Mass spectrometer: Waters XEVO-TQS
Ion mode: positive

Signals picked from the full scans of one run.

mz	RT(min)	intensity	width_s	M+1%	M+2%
287.011	9.90	2.1e6	16	-	-
278.818	9.90	1.9e6	32	-	-
260.577	9.96	2.7e6	114	-	-
429.422	9.96	2.6e6	16	-	-
445.616	9.96	2.1e6	35	-	-
311.653	10.01	3.4e6	63	-	-
360.041	10.01	3.2e6	152	-	-
431.535	10.01	3.0e6	25	-	-
492.851	10.01	2.3e6	22	-	-
349.736	10.01	2.0e6	63	-	-
305.060	10.01	2.0e6	16	-	-
226.142	10.01	2.0e6	32	-	-
274.658	10.01	1.9e6	28	-	-
263.137	10.06	3.7e6	111	-	-
402.028	10.06	2.8e6	32	-	-
501.300	10.06	2.5e6	35	-	-
456.625	10.06	2.4e6	28	-	-
349.672	10.06	2.0e6	60	-	-
500.532	10.06	1.9e6	19	-	-
304.996	10.06	1.9e6	28	-	-
527.990	10.11	3.4e6	101	-	-
407.725	10.11	3.3e6	130	-	-
345.576	10.11	2.2e6	41	-	-
402.924	10.11	2.1e6	35	-	-
445.744	10.11	2.1e6	22	-	-
345.960	10.17	3.5e6	25	-	-
457.137	10.17	2.8e6	215	-	-
329.702	10.17	2.4e6	60	-	-
346.216	10.17	2.4e6	165	-	-
465.969	10.17	2.2e6	44	-	-
316.069	10.17	1.8e6	32	-	-
264.993	10.22	2.2e6	13	-	-
303.140	10.22	2.1e6	47	-	-
422.382	10.22	2.1e6	28	-	-
264.801	10.22	2.0e6	41	-	-
290.915	10.22	1.9e6	19	-	-
386.859	10.22	1.7e6	28	-	-
276.578	10.22	1.7e6	35	-	-
262.753	10.27	3.6e6	462	-	-
291.043	10.27	3.0e6	38	-	-
329.830	10.27	2.8e6	73	-	-
456.753	10.27	2.4e6	47	-	-
331.879	10.27	2.4e6	133	-	-
492.787	10.27	2.3e6	44	-	-
119.702	10.27	2.0e6	32	-	-
527.798	10.27	1.9e6	32	-	-
492.723	10.27	1.6e6	25	-	-
445.808	10.32	2.4e6	19	-	-
286.819	10.32	2.2e6	104	-	-
473.010	10.32	2.1e6	44	-	-
457.265	10.32	2.0e6	35	-	-
446.064	10.32	2.0e6	19	-	-
445.680	10.32	2.0e6	54	-	-
318.822	10.38	2.6e6	44	-	-
403.052	10.38	2.4e6	41	-	-
120.214	10.38	2.3e6	38	-	-
287.011	10.38	2.3e6	51	-	-
401.836	10.38	2.1e6	66	-	-
344.808	10.38	1.9e6	28	-	-
446.128	10.38	1.8e6	44	-	-
422.766	10.38	1.4e6	22	-	-
407.981	10.43	3.8e6	256	-	-
274.978	10.43	2.7e6	158	-	-
275.042	10.43	2.5e6	41	-	-
280.674	10.43	2.2e6	44	-	-
305.060	10.43	2.1e6	35	-	-
290.851	10.43	2.1e6	41	-	-
456.561	10.43	2.1e6	51	-	-
166.489	10.48	2.8e6	70	-	-
238.943	10.48	2.1e6	38	-	-
291.171	10.48	2.0e6	19	-	-
301.988	10.48	1.8e6	25	-	-
276.962	10.48	1.8e6	63	-	-
286.947	10.54	2.6e6	41	-	-
421.486	10.54	2.2e6	60	-	-
329.766	10.54	2.2e6	95	-	-
246.624	10.54	2.1e6	35	-	-
457.201	10.59	3.3e6	63	-	-
349.928	10.59	3.1e6	82	-	-
401.644	10.59	2.3e6	32	-	-
465.841	10.59	2.3e6	63	-	-
287.075	10.59	2.1e6	44	-	-
360.937	10.59	2.0e6	19	-	-
274.914	10.64	3.6e6	165	-	-
303.076	10.64	3.2e6	57	-	-
304.868	10.64	2.5e6	28	-	-
279.074	10.64	2.1e6	32	-	-
344.936	10.64	1.5e6	38	-	-
288.163	10.69	3.1e6	41	-	-
359.593	10.69	2.6e6	79	-	-
473.074	10.69	2.3e6	32	-	-
330.919	10.69	2.2e6	38	-	-
423.022	10.69	2.0e6	35	-	-
291.107	10.69	1.5e6	35	-	-
386.283	10.75	2.2e6	108	-	-
281.058	10.75	1.8e6	22	-	-
500.532	10.75	1.6e6	22	-	-
302.820	10.80	2.4e6	19	-	-
345.576	10.80	2.4e6	13	-	-
492.979	10.80	2.3e6	54	-	-
302.948	10.80	2.2e6	38	-	-
431.023	10.80	2.0e6	44	-	-
395.436	10.80	1.5e6	32	-	-
431.663	10.80	1.4e6	19	-	-
289.251	10.85	2.6e6	41	-	-
445.872	10.85	2.5e6	44	-	-
331.943	10.85	2.4e6	22	-	-
286.883	10.85	2.3e6	16	-	-
422.382	10.85	2.3e6	22	-	-
336.551	10.85	2.2e6	32	-	-
445.936	10.85	2.0e6	19	-	-
302.692	10.85	2.0e6	38	-	-
336.679	10.90	3.7e6	266	-	-
445.488	10.90	2.6e6	25	-	-
528.054	10.90	2.5e6	57	-	-
330.854	10.90	2.5e6	32	-	-
345.000	10.90	2.2e6	28	-	-
395.372	10.90	2.1e6	66	-	-
414.957	10.90	2.0e6	41	-	-
190.491	10.90	2.0e6	32	-	-
373.034	10.90	1.9e6	35	-	-
290.659	10.90	1.8e6	66	-	-
231.455	10.96	3.3e6	70	-	-
500.660	10.96	3.2e6	269	-	-
408.237	10.96	2.7e6	364	-	-
302.052	10.96	2.4e6	57	-	-
277.026	10.96	2.0e6	28	-	-
276.898	10.96	1.9e6	25	-	-
349.672	10.96	1.8e6	19	-	-
466.161	10.96	1.6e6	47	-	-
407.661	11.01	2.6e6	180	-	-
119.638	11.01	2.2e6	104	-	-
430.574	11.01	2.1e6	51	-	-
528.246	11.01	1.9e6	51	-	-
430.702	11.01	1.9e6	70	-	-
287.971	11.06	3.2e6	111	-	-
329.638	11.06	2.3e6	85	-	-
401.772	11.06	2.0e6	32	-	-
287.715	11.06	2.0e6	28	-	-
493.107	11.06	2.0e6	66	-	-
422.702	11.06	1.8e6	51	-	-
431.919	11.12	2.8e6	130	-	-
288.035	11.12	2.6e6	57	-	-
360.873	11.12	2.5e6	92	-	-
329.702	11.12	2.4e6	82	-	-
456.625	11.12	2.1e6	41	-	-
228.638	11.12	1.9e6	28	-	-
264.865	11.12	1.8e6	82	-	-
264.737	11.12	1.8e6	25	-	-
386.859	11.12	1.6e6	22	-	-
394.540	11.17	3.3e6	196	-	-
359.529	11.17	2.3e6	130	-	-
527.926	11.17	2.3e6	22	-	-
401.900	11.17	2.2e6	28	-	-
434.991	11.17	1.9e6	25	-	-
350.952	11.17	1.9e6	25	-	-
431.791	11.17	1.7e6	16	-	-
118.357	11.22	3.2e6	190	-	-
492.851	11.22	2.5e6	47	-	-
263.265	11.22	2.4e6	25	-	-
465.969	11.22	2.4e6	123	-	-
445.872	11.22	2.3e6	57	-	-
346.792	11.22	2.2e6	28	-	-
337.255	11.22	1.7e6	19	-	-
291.171	11.22	1.6e6	47	-	-
304.676	11.22	1.6e6	32	-	-
247.136	11.22	1.4e6	13	-	-
334.311	11.27	2.3e6	168	-	-
374.442	11.27	1.7e6	25	-	-
311.589	11.27	1.6e6	35	-	-
330.982	11.27	1.5e6	32	-	-
329.894	11.33	2.8e6	108	-	-
287.843	11.33	2.7e6	285	-	-
345.064	11.33	2.3e6	22	-	-
238.687	11.33	2.2e6	19	-	-
302.884	11.33	2.2e6	28	-	-
446.064	11.33	1.8e6	35	-	-
784.971	11.38	4.4e6	25	-	-
456.689	11.38	2.9e6	104	-	-
312.293	11.38	2.7e6	60	-	-
167.321	11.38	2.4e6	35	-	-
238.815	11.38	2.4e6	22	-	-
528.182	11.38	2.3e6	19	-	-
465.905	11.38	2.2e6	51	-	-
344.744	11.38	2.0e6	22	-	-
304.740	11.38	1.7e6	16	-	-
445.616	11.43	2.3e6	44	-	-
301.860	11.43	2.1e6	95	-	-
246.816	11.43	1.9e6	63	-	-
527.542	11.43	1.8e6	38	-	-
527.798	11.43	1.6e6	38	-	-
336.615	11.48	2.8e6	187	-	-
445.808	11.48	2.3e6	114	-	-
246.880	11.48	2.2e6	35	-	-
466.225	11.48	2.2e6	57	-	-
527.862	11.48	2.1e6	47	-	-
264.801	11.48	2.0e6	44	-	-
431.727	11.48	1.8e6	38	-	-
349.672	11.48	1.7e6	38	-	-
119.958	11.54	3.5e6	85	-	-
501.172	11.54	2.3e6	171	-	-
264.993	11.54	1.8e6	44	-	-
432.175	11.54	1.8e6	60	-	-
238.879	11.54	1.8e6	22	-	-
359.401	11.59	3.5e6	66	-	-
360.169	11.59	2.4e6	85	-	-
492.787	11.59	2.3e6	38	-	-
246.688	11.59	2.1e6	66	-	-
493.171	11.59	1.9e6	35	-	-
302.628	11.59	1.9e6	19	-	-
670.018	11.59	1.5e6	22	-	-
315.109	11.64	1.9e6	22	-	-
434.991	11.64	1.7e6	22	-	-
402.988	11.70	2.4e6	47	-	-
337.255	11.70	2.4e6	32	-	-
275.106	11.70	2.4e6	142	-	-
465.649	11.70	2.3e6	32	-	-
456.625	11.70	2.2e6	51	-	-
280.866	11.70	2.1e6	35	-	-
314.789	11.70	1.9e6	32	-	-
274.530	11.70	1.8e6	16	-	-
466.161	11.75	2.3e6	25	-	-
247.072	11.75	1.8e6	41	-	-
316.069	11.75	1.7e6	25	-	-
479.090	11.75	1.3e6	32	-	-
457.201	11.80	2.5e6	54	-	-
349.800	11.80	2.3e6	66	-	-
387.051	11.80	2.0e6	38	-	-
287.779	11.80	2.0e6	19	-	-
120.214	11.80	1.8e6	66	-	-
422.382	11.80	1.8e6	35	-	-
372.842	11.80	1.6e6	22	-	-
280.738	11.80	1.6e6	60	-	-
290.723	11.85	2.4e6	38	-	-
331.751	11.85	2.1e6	70	-	-
302.692	11.85	1.9e6	32	-	-
446.128	11.85	1.7e6	25	-	-
500.724	11.91	2.5e6	16	-	-
466.033	11.91	2.3e6	89	-	-
465.777	11.91	2.3e6	22	-	-
349.608	11.91	2.0e6	19	-	-
329.830	11.91	2.0e6	89	-	-
231.455	11.96	2.7e6	79	-	-
302.756	11.96	1.8e6	25	-	-
290.851	11.96	1.7e6	25	-	-
330.854	11.96	1.6e6	25	-	-
332.071	11.96	1.5e6	22	-	-
225.950	11.96	1.5e6	19	-	-
120.086	12.01	3.9e6	263	-	-
333.607	12.01	3.5e6	120	-	-
119.574	12.01	2.7e6	32	-	-
421.486	12.01	2.6e6	70	-	-
528.054	12.01	2.3e6	47	-	-
431.983	12.01	2.1e6	117	-	-
402.028	12.01	1.9e6	22	-	-
274.658	12.01	1.9e6	60	-	-
431.855	12.01	1.8e6	63	-	-
329.958	12.06	3.3e6	187	-	-
401.708	12.06	2.6e6	44	-	-
457.073	12.06	2.2e6	101	-	-
472.882	12.06	2.1e6	25	-	-
408.365	12.06	2.1e6	22	-	-
330.982	12.06	2.1e6	41	-	-
265.121	12.06	1.8e6	25	-	-
349.928	12.12	2.2e6	54	-	-
422.958	12.12	2.1e6	25	-	-
528.246	12.12	2.1e6	32	-	-
351.080	12.12	2.0e6	32	-	-
527.606	12.12	2.0e6	51	-	-
304.804	12.12	1.9e6	16	-	-
264.993	12.12	1.6e6	32	-	-
286.755	12.12	1.6e6	38	-	-
793.484	12.17	3.0e6	32	-	-
395.436	12.17	2.8e6	32	-	-
349.864	12.17	2.2e6	25	-	-
599.100	12.17	1.6e6	25	-	-
407.597	12.22	2.4e6	127	-	-
466.097	12.22	1.9e6	35	-	-
401.580	12.22	1.8e6	22	-	-
191.387	12.22	1.5e6	22	-	-
359.465	12.28	2.6e6	25	-	-
432.047	12.28	2.6e6	57	-	-
528.118	12.28	2.3e6	60	-	-
345.000	12.28	2.2e6	32	-	-
492.659	12.28	2.2e6	35	-	-
415.149	12.28	2.2e6	28	-	-
332.007	12.28	2.0e6	41	-	-
401.900	12.28	1.8e6	44	-	-
238.815	12.28	1.6e6	32	-	-
571.898	12.28	1.6e6	28	-	-
261.217	12.33	2.0e6	28	-	-
350.056	12.33	1.9e6	47	-	-
301.796	12.33	1.7e6	25	-	-
261.281	12.33	1.5e6	32	-	-
385.515	12.38	2.6e6	288	-	-
386.347	12.38	2.0e6	28	-	-
446.000	12.38	2.0e6	47	-	-
472.818	12.38	2.0e6	35	-	-
385.451	12.38	1.9e6	28	-	-
445.872	12.38	1.9e6	82	-	-
231.711	12.43	3.1e6	399	-	-
359.401	12.43	3.1e6	32	-	-
422.382	12.43	2.8e6	41	-	-
346.216	12.43	2.0e6	32	-	-
375.274	12.43	1.8e6	19	-	-
239.135	12.43	1.7e6	16	-	-
408.301	12.43	1.6e6	47	-	-
308.965	12.43	1.5e6	32	-	-
302.756	12.43	1.5e6	25	-	-
239.071	12.49	2.3e6	41	-	-
238.751	12.49	2.2e6	57	-	-
336.551	12.49	2.1e6	35	-	-
432.111	12.49	2.1e6	25	-	-
465.905	12.49	1.9e6	28	-	-
314.853	12.54	1.8e6	54	-	-
501.300	12.54	1.7e6	19	-	-
396.076	12.54	1.7e6	25	-	-
280.866	12.54	1.3e6	32	-	-
402.028	12.59	3.5e6	22	-	-
500.596	12.59	3.3e6	187	-	-
337.191	12.59	3.1e6	142	-	-
274.786	12.59	2.8e6	54	-	-
492.979	12.59	2.6e6	51	-	-
290.979	12.59	1.9e6	66	-	-
303.140	12.59	1.7e6	25	-	-
527.670	12.64	2.6e6	117	-	-
446.128	12.64	2.6e6	22	-	-
527.734	12.64	2.5e6	38	-	-
287.779	12.64	2.4e6	41	-	-
528.182	12.64	2.1e6	41	-	-
302.948	12.64	1.9e6	22	-	-
422.574	12.70	1.6e6	22	-	-
246.752	12.75	2.8e6	63	-	-
334.247	12.75	2.7e6	82	-	-
330.150	12.75	2.5e6	28	-	-
331.687	12.75	2.3e6	54	-	-
302.052	12.75	2.1e6	25	-	-
278.754	12.75	2.0e6	25	-	-
422.766	12.75	2.0e6	66	-	-
231.583	12.75	2.0e6	63	-	-
302.820	12.75	2.0e6	19	-	-
315.109	12.75	1.7e6	44	-	-
401.772	12.80	2.7e6	79	-	-
431.727	12.80	2.4e6	95	-	-
527.798	12.80	2.3e6	60	-	-
414.701	12.80	2.2e6	22	-	-
429.422	12.80	1.8e6	41	-	-
232.223	12.86	2.6e6	98	-	-
264.929	12.86	2.4e6	66	-	-
431.791	12.86	2.1e6	32	-	-
403.052	12.86	1.9e6	38	-	-
291.043	12.86	1.8e6	19	-	-
407.533	12.86	1.8e6	32	-	-
303.972	12.86	1.7e6	22	-	-
345.448	12.86	1.7e6	28	-	-
457.265	12.91	2.3e6	57	-	-
232.799	12.91	2.0e6	28	-	-
228.830	12.91	1.8e6	44	-	-
466.225	12.91	1.7e6	47	-	-
370.026	12.91	1.6e6	25	-	-
493.043	12.96	4.0e6	22	-	-
493.171	12.96	2.6e6	57	-	-
345.512	12.96	2.4e6	60	-	-
289.251	12.96	2.4e6	41	-	-
359.977	12.96	2.3e6	92	-	-
431.983	12.96	2.2e6	63	-	-
247.008	12.96	2.1e6	174	-	-
304.740	12.96	2.0e6	92	-	-
260.513	12.96	1.7e6	47	-	-
360.105	13.01	2.8e6	247	-	-
260.769	13.01	2.6e6	54	-	-
337.255	13.01	2.4e6	32	-	-
275.106	13.01	2.1e6	28	-	-
318.950	13.01	1.8e6	35	-	-
247.200	13.01	1.8e6	22	-	-
276.962	13.01	1.7e6	16	-	-
230.430	13.07	4.7e6	465	-	-
330.022	13.07	2.8e6	19	-	-
329.766	13.07	2.6e6	95	-	-
349.864	13.07	2.1e6	95	-	-
409.069	13.07	2.0e6	22	-	-
456.625	13.12	2.2e6	54	-	-
330.919	13.12	2.2e6	16	-	-
263.265	13.12	2.0e6	28	-	-
279.010	13.12	2.0e6	19	-	-
465.777	13.12	1.8e6	47	-	-
501.236	13.12	1.8e6	25	-	-
402.028	13.12	1.6e6	28	-	-
402.668	13.12	1.6e6	54	-	-
309.797	13.17	2.4e6	22	-	-
316.069	13.22	2.4e6	25	-	-
493.235	13.22	2.3e6	25	-	-
445.936	13.22	2.1e6	142	-	-
260.577	13.22	1.8e6	16	-	-
407.597	13.22	1.8e6	25	-	-
465.713	13.28	2.8e6	38	-	-
445.616	13.28	2.2e6	32	-	-
261.089	13.28	2.1e6	60	-	-
302.116	13.28	1.7e6	16	-	-
346.920	13.28	1.7e6	32	-	-
